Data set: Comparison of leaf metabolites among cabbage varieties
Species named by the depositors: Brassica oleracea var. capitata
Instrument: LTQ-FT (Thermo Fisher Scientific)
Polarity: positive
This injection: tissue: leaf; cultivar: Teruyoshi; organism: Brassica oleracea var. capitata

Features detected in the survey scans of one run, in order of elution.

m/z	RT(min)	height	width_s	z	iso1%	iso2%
378.027	0.16	2.4e3	14	-	-	-
1419.194	0.18	2.1e3	9	-	-	-
309.005	0.21	3.4e4	12	-	-	-
819.400	0.25	2.4e3	21	-	-	-
642.275	0.31	3.4e3	18	-	-	-
834.391	0.31	2.9e3	18	-	-	-
267.951	0.33	1.9e4	10	-	-	-
1123.054	0.33	3.9e3	28	-	-	-
1337.878	0.33	3.3e3	18	-	-	-
269.948	0.38	6.4e3	15	-	-	-
309.986	0.38	5.3e3	8	-	-	-
812.921	0.38	3.4e3	16	-	-	-
265.954	0.41	3.6e4	29	-	-	-
810.437	0.41	3.2e4	10	2	94	-
609.238	0.41	3.1e4	12	1	20	-
540.613	0.41	2.7e4	10	3	75	-
1360.766	0.41	2.2e4	10	-	-	-
810.339	0.41	2.0e4	10	2	90	-
1123.719	0.41	1.8e4	82	-	-	-
1362.269	0.41	1.5e4	15	-	-	-
810.957	0.41	1.3e4	12	2	51	-
834.410	0.41	1.3e4	9	-	-	-
811.901	0.41	1.1e4	13	-	-	-
1217.519	0.41	7.8e3	21	1	44	-
235.186	0.41	5.1e3	22	-	-	-
381.036	0.41	4.8e3	12	-	-	-
819.920	0.41	4.6e3	19	-	-	-
1114.522	0.41	4.3e3	17	2	139	-
1103.640	0.41	3.8e3	9	-	-	-
1217.471	0.41	3.7e3	191	-	-	-
610.319	0.41	2.6e3	35	-	-	-
1119.649	0.41	2.6e3	18	-	-	-
1124.803	0.41	2.5e3	9	-	-	-
311.007	0.41	1.9e3	16	-	-	-
611.309	0.41	1.4e3	27	-	-	-
236.184	0.43	3.4e4	10	-	-	-
377.042	0.43	1.2e4	12	-	-	-
1361.216	0.43	5.7e3	7	-	-	-
376.029	0.43	4.9e3	35	-	-	-
810.475	0.43	4.9e3	9	2	79	-
829.392	0.43	4.8e3	24	-	-	-
611.267	0.43	3.7e3	18	-	-	-
310.996	0.43	3.3e3	9	-	-	-
1114.985	0.43	3.1e3	18	-	-	-
625.252	0.50	2.1e3	26	-	-	-
1101.616	0.53	7.2e3	7	-	-	-
1139.568	0.56	3.0e3	13	-	-	-
308.042	0.56	1.2e3	12	-	-	-
235.176	0.59	1.8e4	32	-	-	-
611.277	0.59	3.2e3	14	-	-	-
312.991	0.59	1.8e3	43	-	-	-
311.002	0.61	1.7e4	7	-	-	-
312.998	0.71	1.0e4	21	-	-	-
1101.559	0.71	3.1e3	14	-	-	-
1102.637	0.74	4.7e3	11	-	-	-
811.342	0.74	3.8e3	31	-	-	-
267.951	0.76	2.0e4	22	-	-	-
377.041	0.76	7.9e3	33	-	-	-
311.999	0.76	6.2e3	6	-	-	-
1123.795	0.79	2.1e3	11	-	-	-
611.243	0.79	1.5e3	11	-	-	-
235.179	0.85	3.3e4	14	-	-	-
1101.617	0.85	1.0e4	57	1	76	28
811.903	0.85	8.9e3	23	-	-	-
1080.888	0.85	7.2e3	9	-	-	-
265.951	0.85	6.2e3	34	-	-	-
1280.556	0.85	4.1e3	32	-	-	-
611.277	0.85	4.0e3	12	-	-	-
821.863	0.85	3.4e3	28	-	-	-
267.945	0.85	3.3e3	38	-	-	-
810.978	0.85	2.5e3	22	-	-	-
834.391	0.85	2.1e3	8	-	-	-
311.001	0.87	3.8e4	11	-	-	-
267.951	0.87	2.3e4	17	-	-	-
311.992	0.87	1.1e4	68	-	-	-
378.025	0.87	8.0e3	7	-	-	-
378.030	0.87	6.1e3	19	-	-	-
1495.802	0.87	5.9e3	23	-	-	-
269.948	0.87	5.1e3	14	-	-	-
829.889	0.87	4.5e3	14	-	-	-
812.921	0.87	3.2e3	28	-	-	-
1337.874	0.87	3.1e3	25	-	-	-
818.871	0.87	3.1e3	20	-	-	-
658.269	0.87	2.6e3	14	-	-	-
818.435	0.87	2.1e3	26	-	-	-
1119.650	0.87	2.0e3	15	-	-	-
1127.691	0.90	3.6e3	24	-	-	-
236.177	0.94	2.1e3	29	-	-	-
265.954	0.97	1.8e4	9	-	-	-
235.186	0.97	2.8e3	48	-	-	-
306.980	1.00	2.6e3	15	-	-	-
307.989	1.02	5.6e3	30	-	-	-
1125.610	1.02	4.6e3	82	-	-	-
311.005	1.02	2.6e3	36	-	-	-
269.947	1.05	5.3e3	17	-	-	-
609.221	1.05	2.9e3	47	-	-	-
1115.021	1.05	2.7e3	10	-	-	-
541.282	1.05	2.5e3	12	-	-	-
1124.799	1.05	2.5e3	34	-	-	-
1124.721	1.10	1.0e4	108	1	35	-
835.412	1.10	3.1e3	12	-	-	-
811.942	1.10	2.3e3	30	-	-	-
818.398	1.13	5.6e3	23	-	-	-
642.275	1.13	3.5e3	12	-	-	-
810.477	1.13	2.0e3	31	-	-	-
611.310	1.13	1.6e3	14	-	-	-
812.402	1.18	2.7e3	8	-	-	-
377.041	1.23	6.5e3	22	-	-	-
1080.219	1.23	4.4e3	63	-	-	-
311.001	1.26	3.0e4	32	-	-	-
380.032	1.26	1.2e4	16	-	-	-
1218.472	1.26	1.9e3	14	-	-	-
309.001	1.28	5.7e3	18	-	-	-
378.040	1.28	4.5e3	24	-	-	-
821.389	1.28	2.8e3	8	2	71	-
1118.652	1.28	2.3e3	31	-	-	-
611.266	1.31	3.3e3	11	-	-	-
1369.757	1.31	1.8e3	11	-	-	-
810.802	1.34	1.6e3	14	-	-	-
1114.524	1.37	2.8e3	14	-	-	-
818.938	1.37	2.0e3	17	-	-	-
267.951	1.41	2.2e4	28	-	-	-
265.954	1.41	2.0e4	12	-	-	-
265.949	1.41	3.2e3	45	-	-	-
306.980	1.41	2.1e3	12	-	-	-
1218.609	1.41	1.6e3	21	-	-	-
380.032	1.44	1.1e4	9	-	-	-
609.230	1.44	5.0e3	20	-	-	-
1233.552	1.44	3.6e3	20	-	-	-
986.309	1.44	3.2e3	9	-	-	-
1123.795	1.44	2.9e3	32	-	-	-
1419.198	1.44	2.8e3	12	-	-	-
308.977	1.44	2.4e3	17	-	-	-
609.606	1.49	1.4e3	19	-	-	-
611.310	1.54	3.2e3	7	-	-	-
378.043	1.54	2.8e3	28	-	-	-
309.005	1.57	1.6e4	12	-	-	-
1217.641	1.57	1.6e3	30	-	-	-
1123.053	1.60	2.5e3	33	-	-	-
1119.657	1.60	2.1e3	44	-	-	-
269.948	1.64	5.5e3	12	-	-	-
1116.056	1.67	1.0e4	9	-	-	-
1362.770	1.67	8.5e3	9	-	-	-
812.402	1.67	4.7e3	14	-	-	-
821.892	1.67	3.8e3	14	-	-	-
381.036	1.67	3.8e3	50	-	-	-
609.327	1.67	3.7e3	14	-	-	-
818.369	1.67	3.7e3	11	-	-	-
818.898	1.67	3.6e3	40	-	-	-
308.977	1.67	3.5e3	8	-	-	-
625.252	1.67	1.8e3	44	-	-	-
223.469	1.70	3.5e3	20	-	-	-
1139.566	1.70	1.6e3	9	-	-	-
810.841	1.72	2.1e4	6	-	-	-
540.948	1.72	2.0e4	5	-	-	-
1123.720	1.72	1.8e4	42	-	-	-
610.273	1.72	1.2e4	20	-	-	-
307.989	1.72	1.1e4	11	-	-	-
309.986	1.72	9.0e3	8	-	-	-
811.342	1.72	8.8e3	6	-	-	-
811.459	1.72	7.8e3	8	-	-	-
610.240	1.72	7.6e3	6	-	-	-
1125.547	1.72	7.6e3	6	-	-	-
1123.534	1.72	7.5e3	92	-	-	-
1217.520	1.72	7.4e3	8	-	-	-
829.391	1.72	6.1e3	16	-	-	-
267.953	1.72	5.6e3	14	-	-	-
642.274	1.72	3.9e3	31	-	-	-
236.177	1.72	2.7e3	28	-	-	-
609.210	1.72	2.4e3	14	-	-	-
611.311	1.72	2.2e3	5	-	-	-
267.945	1.72	2.0e3	25	-	-	-
821.866	1.72	1.9e3	12	-	-	-
834.364	1.72	1.7e3	12	-	-	-
986.308	1.75	2.4e3	19	-	-	-
1101.532	1.78	2.0e3	19	-	-	-
310.007	1.80	2.4e3	34	-	-	-
609.238	1.90	3.7e4	7	-	-	-
1360.765	1.90	3.0e4	7	2	131	-
380.032	1.90	2.3e4	29	-	-	-
312.998	1.90	2.1e4	23	-	-	-
641.271	1.90	1.7e4	21	-	-	-
834.409	1.90	1.3e4	11	2	94	-
1102.636	1.90	1.1e4	39	1	28	-
269.948	1.90	9.2e3	12	-	-	-
309.986	1.90	8.6e3	11	-	-	-
811.877	1.90	8.1e3	9	-	-	-
1080.889	1.90	7.4e3	11	-	-	-
1101.558	1.90	6.3e3	23	-	-	-
1495.803	1.90	6.0e3	51	-	-	-
1279.557	1.90	5.6e3	34	1	56	-
223.470	1.90	4.9e3	14	-	-	-
811.844	1.90	4.5e3	10	-	-	-
1217.609	1.90	4.4e3	14	-	-	-
1218.521	1.90	4.2e3	19	-	-	-
580.274	1.90	3.8e3	15	-	-	-
625.256	1.90	3.5e3	6	-	-	-
1118.650	1.90	2.8e3	56	-	-	-
610.319	1.90	2.7e3	40	-	-	-
1114.522	1.90	2.2e3	40	-	-	-
1139.584	1.90	2.2e3	19	-	-	-
829.892	1.95	2.7e3	10	-	-	-
1127.695	1.98	2.7e3	19	-	-	-
1218.607	1.98	1.5e3	8	-	-	-
1419.192	2.03	3.1e3	14	-	-	-
810.328	2.03	1.9e3	12	-	-	-
378.028	2.06	1.6e3	14	-	-	-
821.391	2.10	3.6e3	12	-	-	-
1233.551	2.10	2.9e3	25	-	-	-
1114.986	2.10	2.7e3	39	-	-	-
1125.614	2.19	4.6e3	163	-	-	-
1139.574	2.22	1.9e3	16	-	-	-
609.355	2.22	1.5e3	20	-	-	-
380.039	2.27	1.4e3	31	-	-	-
1220.568	2.30	3.6e3	36	-	-	-
1122.553	2.30	3.3e3	6	-	-	-
611.277	2.30	1.9e3	11	-	-	-
267.944	2.30	1.7e3	11	-	-	-
267.950	2.37	2.1e4	10	-	-	-
810.341	2.37	1.4e4	9	2	95	-
309.986	2.37	4.5e3	39	-	-	-
1123.795	2.37	3.0e3	168	-	-	-
1361.264	2.40	3.8e4	17	-	-	-
540.612	2.40	3.6e4	8	3	69	-
818.915	2.40	3.5e4	11	-	-	-
380.032	2.40	1.7e4	39	-	-	-
834.409	2.40	1.5e4	14	2	97	-
311.988	2.40	1.4e4	9	-	-	-
812.422	2.40	1.4e4	18	-	-	-
269.948	2.40	1.3e4	11	-	-	-
811.877	2.40	1.1e4	9	-	-	-
313.992	2.40	1.0e4	17	-	-	-
626.279	2.40	1.0e4	6	-	-	-
308.997	2.40	8.3e3	11	-	-	-
818.396	2.40	7.3e3	17	-	-	-
310.994	2.40	7.2e3	11	-	-	-
609.229	2.40	6.5e3	30	-	-	-
818.372	2.40	6.5e3	9	2	56	-
236.180	2.40	6.3e3	14	-	-	-
829.891	2.40	6.3e3	9	-	-	-
611.300	2.40	5.4e3	6	-	-	-
235.174	2.40	4.9e3	11	-	-	-
1218.466	2.40	4.4e3	44	-	-	-
821.893	2.40	4.2e3	11	-	-	-
609.325	2.40	2.9e3	26	-	-	-
613.277	2.40	2.8e3	12	-	-	-
1361.716	2.42	2.7e3	25	-	-	-
235.176	2.45	2.2e4	22	-	-	-
1101.619	2.45	1.2e4	22	1	50	-
236.182	2.45	7.9e3	14	-	-	-
984.314	2.45	3.5e3	44	-	-	-
1119.656	2.45	1.7e3	32	-	-	-
1080.556	2.47	1.0e4	11	-	-	-
818.899	2.47	7.6e3	9	-	-	-
608.275	2.47	5.1e3	22	-	-	-
312.000	2.47	4.7e3	11	-	-	-
223.470	2.47	3.8e3	35	-	-	-
611.310	2.47	2.8e3	16	-	-	-
309.006	2.50	2.7e4	16	1	11	-
835.411	2.57	2.9e3	10	-	-	-
380.043	2.57	1.3e3	25	-	-	-
376.032	2.64	3.9e3	27	-	-	-
821.891	2.64	1.9e3	21	-	-	-
1114.483	2.64	1.6e3	12	-	-	-
376.021	2.66	1.8e3	13	-	-	-
1125.727	2.69	3.3e3	22	-	-	-
378.028	2.69	3.0e3	39	-	-	-
310.996	2.72	2.0e3	29	-	-	-
235.176	2.75	1.5e4	17	-	-	-
811.903	2.75	7.3e3	15	-	-	-
1126.550	2.75	3.5e3	25	-	-	-
821.390	2.75	3.0e3	17	-	-	-
236.184	2.80	2.3e4	13	-	-	-
1124.722	2.80	1.1e4	30	-	-	-
818.899	2.80	4.1e3	14	-	-	-
843.381	2.80	1.5e3	13	-	-	-
1220.567	2.83	3.7e3	61	-	-	-
1419.695	2.83	2.7e3	19	-	-	-
1123.055	2.83	2.3e3	25	-	-	-
1101.528	2.83	1.8e3	23	-	-	-
1335.823	2.83	1.3e3	18	-	-	-
311.001	2.86	3.2e4	19	-	-	-
236.184	2.86	3.1e4	38	-	-	-
265.954	2.86	2.6e4	39	-	-	-
267.951	2.86	2.6e4	12	-	-	-
380.032	2.86	1.2e4	10	-	-	-
377.041	2.86	9.5e3	8	-	-	-
307.989	2.86	7.8e3	12	-	-	-
379.039	2.86	6.2e3	65	-	-	-
309.001	2.86	5.5e3	29	-	-	-
313.992	2.86	5.0e3	34	-	-	-
1114.524	2.86	4.2e3	27	-	-	-
611.276	2.86	2.9e3	22	-	-	-
812.922	2.86	2.8e3	26	-	-	-
1218.609	2.86	2.3e3	15	-	-	-
1123.721	2.92	1.5e4	43	-	-	-
235.186	2.92	3.8e3	50	-	-	-
1279.561	2.92	2.5e3	32	-	-	-
810.476	2.92	1.9e3	17	-	-	-
235.188	2.92	1.5e3	20	-	-	-
267.951	2.95	1.4e4	8	-	-	-
843.406	2.95	2.2e3	27	-	-	-
1218.479	2.95	1.7e3	15	-	-	-
1107.705	2.95	1.7e3	12	-	-	-
821.897	2.98	3.2e3	16	-	-	-
611.266	2.98	3.1e3	24	-	-	-
609.328	2.98	2.9e3	26	-	-	-
1217.647	2.98	2.7e3	8	-	-	-
307.983	2.98	2.3e3	17	-	-	-
821.863	2.98	1.2e3	38	-	-	-
1123.460	3.03	1.5e3	29	-	-	-
580.274	3.09	1.9e3	27	-	-	-
609.204	3.09	1.7e3	21	-	-	-
311.999	3.12	4.2e3	9	-	-	-
1115.488	3.12	1.2e3	14	-	-	-
810.303	3.15	1.7e3	34	-	-	-
265.953	3.21	1.3e4	8	-	-	-
236.180	3.21	3.1e3	34	-	-	-
611.277	3.21	1.9e3	14	-	-	-
1122.550	3.21	1.5e3	19	-	-	-
1124.722	3.29	9.8e3	12	-	-	-
223.470	3.29	2.1e3	31	-	-	-
821.391	3.35	3.1e3	15	-	-	-
1217.458	3.38	2.6e3	17	-	-	-
265.956	3.38	1.9e3	17	-	-	-
611.309	3.38	1.6e3	19	-	-	-
1125.726	3.41	3.7e3	44	-	-	-
810.476	3.41	2.2e3	12	-	-	-
811.942	3.41	1.9e3	39	-	-	-
381.036	3.48	2.9e3	10	-	-	-
311.001	3.51	3.8e4	13	-	-	-
1101.616	3.51	1.5e4	30	-	-	-
311.992	3.51	1.3e4	23	-	-	-
1080.889	3.51	9.7e3	17	-	-	-
308.997	3.51	5.8e3	25	-	-	-
611.277	3.51	4.6e3	15	-	-	-
812.920	3.51	4.5e3	16	-	-	-
1217.468	3.51	4.2e3	40	-	-	-
378.027	3.51	4.1e3	19	-	-	-
818.871	3.51	4.0e3	32	-	-	-
1280.559	3.51	3.8e3	22	-	-	-
380.039	3.51	3.2e3	8	-	-	-
376.046	3.51	2.2e3	90	-	-	-
986.310	3.54	3.0e3	7	-	-	-
1233.552	3.60	3.1e3	56	-	-	-
821.391	3.60	3.0e3	23	-	-	-
265.954	3.63	3.8e4	21	-	-	-
609.238	3.63	3.1e4	8	1	20	-
818.414	3.63	3.0e4	9	2	94	-
1360.763	3.63	2.2e4	8	2	173	-
540.612	3.63	2.1e4	9	3	75	-
380.032	3.63	1.9e4	33	-	-	-
1123.718	3.63	1.8e4	28	-	-	-
834.409	3.63	1.0e4	30	2	90	-
579.271	3.63	8.3e3	13	-	-	-
309.986	3.63	8.0e3	9	-	-	-
1101.558	3.63	5.2e3	6	-	-	-
829.391	3.63	4.9e3	15	-	-	-
1115.025	3.63	4.1e3	45	-	-	-
818.898	3.63	4.1e3	44	-	-	-
1123.056	3.63	2.6e3	28	-	-	-
308.977	3.63	2.5e3	46	-	-	-
312.990	3.63	2.4e3	11	-	-	-
267.951	3.65	2.5e4	15	-	-	-
1337.880	3.65	4.5e3	79	-	-	-
1080.221	3.65	3.5e3	24	3	169	-
1119.659	3.65	2.0e3	28	-	-	-
223.469	3.73	3.4e3	15	-	-	-
1218.612	3.73	2.4e3	15	-	-	-
609.181	3.76	1.5e3	23	-	-	-
821.892	3.81	2.4e3	17	-	-	-
610.318	3.81	1.7e3	33	-	-	-
309.004	3.84	1.9e4	8	-	-	-
377.041	3.84	6.6e3	10	-	-	-
843.410	3.92	2.0e3	29	-	-	-
1123.053	3.95	2.9e3	14	-	-	-
1115.524	3.98	3.3e3	14	-	-	-
1233.552	4.01	2.4e3	12	-	-	-
267.951	4.04	1.9e4	29	-	-	-
312.998	4.04	8.4e3	24	-	-	-
307.989	4.04	5.9e3	8	-	-	-
309.986	4.04	4.2e3	15	-	-	-
1217.518	4.04	3.8e3	10	-	-	-
540.946	4.04	3.7e3	11	-	-	-
1419.194	4.04	2.7e3	14	-	-	-
1361.213	4.04	1.3e3	14	-	-	-
1124.797	4.07	2.6e3	49	-	-	-
1217.639	4.10	1.7e3	12	-	-	-
309.005	4.15	2.0e4	10	1	6	-
1123.721	4.15	1.6e4	12	-	-	-
1218.520	4.15	2.8e3	12	-	-	-
1102.812	4.15	9.4e2	14	-	-	-
1280.556	4.18	3.7e3	22	-	-	-
829.892	4.18	2.8e3	33	-	-	-
811.941	4.18	2.4e3	10	-	-	-
810.979	4.18	2.2e3	10	-	-	-
1114.988	4.21	1.5e3	31	-	-	-
1218.643	4.24	1.4e3	15	-	-	-
311.001	4.27	3.7e4	22	-	-	-
235.179	4.27	2.9e4	13	-	-	-
